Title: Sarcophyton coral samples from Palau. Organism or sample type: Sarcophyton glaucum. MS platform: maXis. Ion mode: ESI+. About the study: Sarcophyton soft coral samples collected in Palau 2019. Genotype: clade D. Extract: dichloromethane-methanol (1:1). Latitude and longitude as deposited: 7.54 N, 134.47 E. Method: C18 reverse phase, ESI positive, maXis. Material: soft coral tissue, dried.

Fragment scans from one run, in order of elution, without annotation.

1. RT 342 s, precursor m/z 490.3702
86.0631 (1), 104.0761 (58), 105.0794 (3), 132.0750 (21), 133.0783 (2), 490.3704 (100)

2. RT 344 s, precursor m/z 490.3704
95.0524 (2), 104.0759 (61), 105.0784 (4), 132.0748 (19), 133.0785 (2), 239.2199 (4), 313.2622 (10), 314.2685 (1), 432.2479 (1), 433.1839 (2), 490.3707 (100)

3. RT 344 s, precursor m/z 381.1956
105.0409 (4), 119.0566 (4), 131.0574 (4), 133.0733 (5), 145.0753 (6), 157.0768 (5), 177.0678 (3), 197.1130 (4), 321.1717 (100), 322.1747 (18), 323.1874 (4), 339.1829 (19), 340.1854 (5), 381.1945 (24)

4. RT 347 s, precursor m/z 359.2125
105.0395 (75), 121.0731 (72), 131.0591 (97), 133.0747 (80), 143.0601 (76), 145.0746 (83), 147.0916 (82), 157.0774 (82), 159.0927 (64), 183.0951 (73), 197.1104 (81), 299.1903 (64), 357.1946 (100), 359.2162 (64)

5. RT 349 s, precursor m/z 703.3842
353.1648 (19), 354.1665 (17), 355.1774 (69), 357.1943 (31), 369.1599 (18), 371.1747 (71), 372.1777 (18), 373.1894 (29), 385.1548 (19), 387.1703 (61), 388.1761 (17), 389.1858 (60), 701.3707 (50), 703.3831 (100)

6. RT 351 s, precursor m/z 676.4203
343.1758 (4), 355.1775 (7), 357.1917 (5), 358.1609 (4), 359.1745 (5), 360.2059 (100), 361.1552 (5), 361.2079 (25), 362.2117 (4), 369.1945 (9), 370.2609 (4), 371.2091 (15), 673.4016 (17), 674.4023 (8)

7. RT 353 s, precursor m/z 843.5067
286.2342 (1), 339.1834 (2), 381.1990 (1), 467.2830 (1), 515.3195 (1), 527.2960 (20), 528.3006 (6), 529.3091 (1), 783.4885 (2), 784.4837 (1), 825.4936 (1), 826.4948 (1), 841.4887 (1), 843.5060 (100)

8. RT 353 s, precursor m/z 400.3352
84.9943 (100), 85.9975 (4), 109.0715 (2), 144.0765 (15), 145.0766 (2), 239.2216 (5), 257.2336 (3), 341.2593 (21), 342.2598 (4), 400.3351 (74)

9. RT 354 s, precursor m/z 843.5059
339.1895 (1), 467.2721 (2), 481.2884 (1), 527.2966 (24), 528.2995 (8), 529.3028 (2), 783.4850 (1), 784.4845 (1), 825.4931 (1), 841.4914 (1), 843.5061 (100)

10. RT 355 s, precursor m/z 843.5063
339.1822 (2), 340.1869 (1), 467.2718 (2), 468.2750 (1), 510.2917 (1), 527.2962 (24), 528.3009 (8), 529.3066 (1), 783.4874 (1), 784.4881 (1), 825.4989 (1), 841.4772 (1), 843.5059 (100)

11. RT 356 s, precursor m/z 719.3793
271.1154 (44), 343.1783 (72), 344.1813 (20), 355.1779 (45), 369.1558 (29), 371.1741 (71), 373.1887 (25), 387.1711 (25), 389.1844 (23), 403.1655 (19), 405.1806 (100), 406.1853 (23), 717.3669 (38), 719.3857 (60)

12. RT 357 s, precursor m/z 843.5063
339.1837 (2), 340.1870 (1), 467.2720 (2), 468.2780 (1), 509.2803 (1), 510.2935 (1), 527.2966 (26), 528.2982 (9), 529.3024 (2), 783.4857 (1), 784.4871 (1), 825.4926 (2), 826.4992 (1), 843.5062 (100)

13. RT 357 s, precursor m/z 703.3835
343.1787 (25), 353.1621 (22), 355.1787 (60), 357.1943 (20), 369.1570 (19), 371.1752 (100), 372.1797 (31), 373.1903 (39), 385.1561 (23), 387.1683 (40), 389.1867 (70), 390.1892 (18), 701.3712 (57), 703.3840 (93)

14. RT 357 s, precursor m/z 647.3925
109.0710 (18), 163.0524 (28), 264.2538 (81), 265.2570 (20), 280.2515 (35), 297.1711 (16), 327.2193 (26), 331.1411 (35), 333.1565 (27), 341.1982 (36), 502.4953 (93), 503.4991 (46), 520.5070 (100), 521.5119 (34)

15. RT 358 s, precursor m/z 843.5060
339.1851 (1), 467.2732 (2), 509.2853 (1), 510.2925 (1), 511.2937 (1), 527.2960 (32), 528.2986 (12), 529.3055 (2), 783.4837 (1), 825.4982 (3), 826.4951 (2), 841.4882 (1), 843.5058 (100)

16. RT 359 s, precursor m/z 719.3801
343.1785 (33), 355.1789 (100), 369.1603 (40), 369.1965 (29), 371.1750 (91), 373.1886 (34), 387.1708 (48), 387.2438 (34), 389.1863 (29), 403.1671 (28), 405.1826 (42), 717.3660 (57), 717.3956 (50), 719.3823 (90)

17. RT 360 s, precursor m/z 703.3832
325.1301 (21), 343.1779 (19), 355.1793 (86), 356.1826 (19), 357.1944 (20), 369.1598 (21), 371.1746 (100), 372.1786 (25), 373.1894 (40), 387.1721 (36), 387.2448 (67), 389.1865 (63), 701.3678 (57), 703.3831 (96)

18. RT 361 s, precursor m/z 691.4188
339.1832 (16), 343.1803 (20), 355.1774 (30), 357.1946 (20), 359.1733 (20), 371.1736 (33), 373.1901 (41), 375.1694 (25), 387.1714 (16), 387.2411 (23), 389.1869 (20), 688.3935 (49), 689.4015 (100), 691.4103 (59)

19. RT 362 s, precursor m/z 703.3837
325.1283 (22), 343.1787 (18), 353.1632 (25), 355.1794 (73), 357.1934 (28), 369.1594 (19), 371.1742 (100), 372.1785 (32), 373.1901 (52), 387.1709 (41), 387.2421 (21), 389.1848 (44), 701.3686 (57), 703.3856 (91)

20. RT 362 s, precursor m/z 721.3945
343.1755 (24), 355.1790 (72), 356.1810 (26), 357.1972 (29), 369.1577 (35), 371.1734 (67), 373.1890 (53), 387.1724 (46), 389.1848 (36), 403.1659 (28), 405.1831 (49), 418.2690 (35), 719.3782 (100), 721.3981 (64)

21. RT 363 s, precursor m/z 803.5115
135.0929 (24), 175.0528 (73), 175.1229 (17), 189.0698 (19), 259.1541 (26), 418.2686 (100), 419.2716 (36), 431.2874 (21), 449.3010 (16), 486.2945 (49), 487.2987 (22), 707.4639 (25), 708.4657 (15), 803.5097 (18)

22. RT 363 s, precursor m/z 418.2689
136.0464 (3), 150.0637 (7), 155.9845 (2), 171.0101 (2), 198.0347 (2), 212.0539 (1), 218.1337 (23), 219.1401 (6), 286.2012 (4), 354.2679 (45), 355.2714 (12), 356.2759 (1), 403.2442 (3), 418.2687 (100)

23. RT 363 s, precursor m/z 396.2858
81.0350 (6), 95.0533 (9), 108.0174 (44), 109.0701 (7), 121.0724 (7), 123.0890 (19), 137.1068 (4), 196.1502 (18), 208.1508 (23), 250.2016 (4), 264.2167 (17), 276.2176 (7), 332.2842 (100), 333.2881 (19)

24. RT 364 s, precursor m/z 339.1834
107.0569 (18), 119.0590 (22), 121.0752 (15), 133.0744 (17), 143.0605 (12), 145.0764 (17), 149.0691 (16), 157.0777 (21), 173.1108 (16), 181.0781 (12), 184.0529 (12), 213.1074 (11), 281.1693 (13), 339.1824 (100)

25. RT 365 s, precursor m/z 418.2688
105.0388 (1), 136.0462 (3), 150.0640 (10), 151.0712 (2), 155.9850 (2), 171.0096 (2), 198.0359 (2), 218.1334 (24), 219.1389 (7), 286.1989 (5), 354.2674 (45), 355.2713 (11), 403.2443 (3), 418.2692 (100)

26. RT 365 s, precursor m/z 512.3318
71.0481 (8), 75.0082 (16), 85.0683 (12), 88.0056 (43), 98.9524 (100), 106.0191 (31), 113.1026 (7), 154.9862 (82), 172.9987 (51), 185.9948 (19), 327.3147 (46), 328.3202 (9), 407.2861 (12), 425.2962 (33)

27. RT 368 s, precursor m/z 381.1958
81.0353 (11), 95.0531 (14), 107.0559 (8), 119.0565 (8), 135.0534 (8), 137.1061 (10), 143.0591 (7), 145.0746 (10), 163.0514 (25), 173.0744 (11), 183.0956 (6), 197.1139 (6), 321.1710 (9), 381.1960 (100)

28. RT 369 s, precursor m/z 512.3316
88.0057 (29), 98.9528 (57), 106.0194 (34), 154.9855 (41), 172.9980 (32), 185.9939 (17), 327.3126 (21), 425.2987 (20), 470.3470 (30), 479.3537 (100), 479.8534 (41), 480.3552 (27), 489.3200 (24), 507.3341 (17)

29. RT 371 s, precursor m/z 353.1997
95.0535 (7), 105.0403 (8), 119.0581 (6), 121.0729 (4), 131.0575 (4), 157.0776 (4), 159.0899 (6), 161.0721 (4), 165.0684 (4), 173.0730 (4), 175.0892 (5), 180.1268 (4), 321.1703 (4), 353.1992 (100)

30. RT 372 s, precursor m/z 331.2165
105.0390 (89), 119.0569 (83), 131.0585 (67), 133.0738 (92), 145.0752 (100), 147.0920 (71), 157.0779 (66), 159.0932 (85), 169.0782 (76), 173.1093 (66), 183.0955 (82), 197.1125 (75), 215.1245 (68), 253.1809 (70)

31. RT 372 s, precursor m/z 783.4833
184.0522 (1), 319.2056 (1), 339.1830 (3), 353.2011 (1), 355.1805 (1), 371.1799 (1), 465.2524 (2), 467.2729 (27), 468.2757 (7), 469.2793 (2), 765.4127 (1), 765.4595 (1), 781.4590 (2), 783.4842 (100)

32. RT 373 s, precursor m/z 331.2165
107.0552 (62), 119.0567 (68), 121.0725 (62), 133.0744 (81), 143.0596 (72), 145.0758 (100), 157.0772 (77), 159.0929 (72), 169.0788 (75), 171.0936 (76), 183.0955 (98), 197.1124 (69), 199.1288 (58), 227.1259 (62)

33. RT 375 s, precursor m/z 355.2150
105.0389 (3), 109.0315 (2), 109.0702 (2), 123.0518 (2), 147.0928 (2), 148.0601 (2), 149.0683 (2), 159.0927 (2), 161.0712 (2), 171.0959 (3), 173.1095 (2), 353.1697 (4), 353.1988 (18), 355.2156 (100)

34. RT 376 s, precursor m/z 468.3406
75.0081 (2), 98.9521 (15), 142.0020 (5), 154.9862 (11), 172.9982 (6), 294.3027 (100), 295.3069 (19), 312.3151 (26), 313.3176 (6), 327.3134 (5), 392.2833 (6), 425.2980 (5), 448.3118 (7), 466.3260 (9)

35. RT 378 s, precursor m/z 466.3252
98.9520 (2), 154.9860 (5), 294.3033 (100), 295.3068 (23), 296.3088 (2), 312.3146 (24), 313.3182 (5), 392.2850 (6), 448.3127 (5), 466.3246 (9)

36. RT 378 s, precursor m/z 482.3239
136.0474 (7), 150.0632 (4), 206.1339 (4), 220.1505 (5), 358.3001 (36), 359.3015 (9), 360.3112 (4), 407.2771 (3), 418.3223 (28), 419.3263 (7), 422.3006 (100), 423.3038 (31), 424.3015 (7), 482.3234 (66)

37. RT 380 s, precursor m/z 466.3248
98.9514 (3), 154.9861 (7), 294.3029 (100), 295.3057 (19), 312.3152 (22), 313.3181 (6), 338.1740 (2), 392.2809 (4), 448.3128 (7), 463.2414 (8), 464.2319 (20), 466.3230 (9)

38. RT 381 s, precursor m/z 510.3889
86.0626 (12), 104.0760 (100), 105.0794 (6), 124.9718 (22), 166.0396 (4), 184.0521 (80), 185.0550 (4), 510.3885 (64)

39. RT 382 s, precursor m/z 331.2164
105.0388 (86), 107.0553 (59), 119.0570 (87), 131.0583 (91), 133.0747 (100), 143.0595 (88), 145.0750 (100), 147.0918 (98), 157.0773 (57), 159.0928 (99), 161.0721 (95), 171.0946 (59), 175.0898 (67), 197.1108 (67)

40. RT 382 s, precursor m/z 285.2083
95.0534 (57), 105.0397 (76), 107.0550 (74), 119.0559 (77), 121.0727 (71), 133.0744 (77), 145.0754 (79), 147.0906 (53), 149.0717 (66), 157.0769 (69), 159.0923 (100), 171.0948 (64), 175.0890 (87), 285.2072 (68)

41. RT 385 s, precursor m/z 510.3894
86.0625 (16), 104.0762 (100), 105.0805 (5), 124.9720 (27), 157.0780 (3), 163.0522 (4), 166.0401 (5), 184.0525 (93), 185.0557 (10), 185.1110 (3), 337.1732 (4), 492.3794 (2), 508.3727 (6), 510.3890 (75)

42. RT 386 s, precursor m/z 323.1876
93.0370 (9), 109.0333 (5), 109.0705 (10), 119.0555 (9), 123.0888 (4), 145.0737 (7), 147.0903 (4), 159.0927 (10), 161.1106 (9), 163.0849 (5), 205.0696 (5), 209.1135 (5), 282.3133 (8), 323.1871 (100)

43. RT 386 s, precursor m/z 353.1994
91.0195 (7), 105.0389 (9), 107.0555 (9), 109.0350 (15), 121.0736 (15), 131.0584 (11), 133.0732 (7), 135.0537 (8), 145.0752 (12), 173.1102 (7), 175.0911 (13), 255.1969 (8), 283.1915 (10), 353.1991 (100)

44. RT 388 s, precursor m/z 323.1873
81.0376 (1), 107.0543 (2), 111.0830 (1), 118.9880 (1), 119.0568 (2), 121.0732 (2), 123.0905 (1), 133.0743 (1), 135.0539 (1), 143.0597 (1), 145.0747 (1), 213.1360 (1), 283.1981 (1), 323.1871 (100)

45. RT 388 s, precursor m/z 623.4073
323.1874 (100), 324.1907 (22), 325.1949 (3), 341.1988 (20), 342.2022 (5)

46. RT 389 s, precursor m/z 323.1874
91.0213 (1), 107.0547 (3), 121.0726 (1), 133.0749 (3), 151.0003 (2), 155.0457 (1), 157.0719 (2), 158.0817 (2), 163.0887 (2), 175.0866 (1), 223.0215 (1), 282.3055 (2), 321.1886 (1), 323.1876 (100)

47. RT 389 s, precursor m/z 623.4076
323.1875 (100), 324.1909 (22), 325.1955 (3), 341.1988 (21), 342.2022 (5), 540.0054 (2)

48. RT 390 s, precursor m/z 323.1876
91.0202 (9), 107.0554 (7), 111.0506 (13), 119.0567 (10), 135.0549 (6), 145.0758 (10), 147.0962 (6), 157.0771 (7), 159.0906 (6), 176.0906 (7), 186.2002 (12), 264.2545 (7), 265.0798 (7), 323.1892 (100)

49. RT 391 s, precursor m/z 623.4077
323.1876 (100), 324.1912 (21), 325.2012 (6), 331.9415 (3), 341.1988 (21), 342.2032 (4), 393.9629 (4), 413.9725 (3), 415.9667 (3), 455.9837 (5), 475.9907 (6), 477.9853 (11), 540.0048 (27), 558.0158 (9)

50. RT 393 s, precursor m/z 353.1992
107.0555 (2), 109.0348 (2), 121.0729 (3), 145.0746 (3), 147.0900 (3), 157.0789 (2), 159.0575 (2), 159.0931 (3), 161.0726 (4), 163.0873 (3), 199.1289 (2), 291.1464 (2), 309.1595 (4), 353.1993 (100)

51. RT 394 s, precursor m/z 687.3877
327.1479 (18), 339.1850 (26), 353.1646 (15), 355.1784 (71), 356.1836 (17), 357.1957 (28), 369.1587 (26), 370.1653 (19), 371.1748 (85), 372.1797 (21), 373.1920 (46), 387.1726 (14), 685.3749 (55), 687.3878 (100)

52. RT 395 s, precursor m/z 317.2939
105.0400 (77), 107.0551 (72), 119.0570 (94), 131.0592 (80), 133.0742 (98), 143.0594 (91), 145.0753 (98), 147.0554 (73), 147.0912 (82), 157.0771 (100), 159.0927 (83), 161.0726 (99), 171.0944 (81), 177.0697 (77)

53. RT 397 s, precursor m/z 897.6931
75.0080 (7), 85.0670 (3), 93.0219 (25), 99.0855 (2), 133.0230 (3), 155.1571 (2), 299.2833 (6), 317.2939 (100), 318.2975 (19), 319.3005 (2), 395.3094 (5), 471.3254 (4)

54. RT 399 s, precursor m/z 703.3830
325.1299 (36), 339.1838 (28), 343.1787 (25), 355.1796 (94), 356.1830 (26), 357.1221 (28), 369.1587 (57), 371.1752 (100), 372.1802 (29), 373.1909 (38), 387.1697 (32), 389.1868 (37), 701.3779 (52), 703.3902 (99)

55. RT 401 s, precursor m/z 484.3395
136.0467 (4), 146.9832 (11), 150.0640 (2), 206.1325 (2), 220.1491 (1), 338.3316 (2), 360.3151 (31), 361.3181 (7), 409.2918 (17), 410.2976 (9), 411.2982 (2), 440.2834 (2), 481.3310 (1), 484.3392 (100)

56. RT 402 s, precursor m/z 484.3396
136.0466 (4), 146.9834 (14), 150.0633 (2), 178.0982 (1), 206.1320 (2), 220.1489 (2), 338.3314 (2), 360.3146 (32), 361.3186 (8), 409.2918 (21), 410.2979 (12), 411.2980 (2), 440.2819 (2), 484.3395 (100)

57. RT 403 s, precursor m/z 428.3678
84.9943 (85), 85.9977 (4), 109.0706 (2), 144.0763 (13), 145.0802 (2), 267.2545 (6), 369.2909 (21), 370.2940 (5), 428.3673 (100)

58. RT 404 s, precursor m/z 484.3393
81.0354 (3), 105.0394 (3), 136.0449 (2), 137.0662 (2), 145.0756 (3), 146.9828 (14), 150.0670 (2), 220.1484 (3), 360.3137 (47), 361.3170 (10), 409.2934 (20), 410.2992 (16), 482.2661 (2), 484.3397 (100)

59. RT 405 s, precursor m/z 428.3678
84.9943 (89), 85.9990 (6), 95.0522 (3), 144.0765 (12), 145.0779 (3), 267.2527 (6), 369.2916 (19), 370.2973 (3), 428.3677 (100)

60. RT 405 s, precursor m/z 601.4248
107.0544 (13), 121.0727 (8), 149.0705 (12), 159.0923 (7), 163.0883 (12), 173.1096 (7), 175.0896 (55), 177.1058 (12), 189.1067 (23), 255.1952 (7), 283.1921 (62), 284.1952 (15), 301.2040 (100), 302.2071 (23)
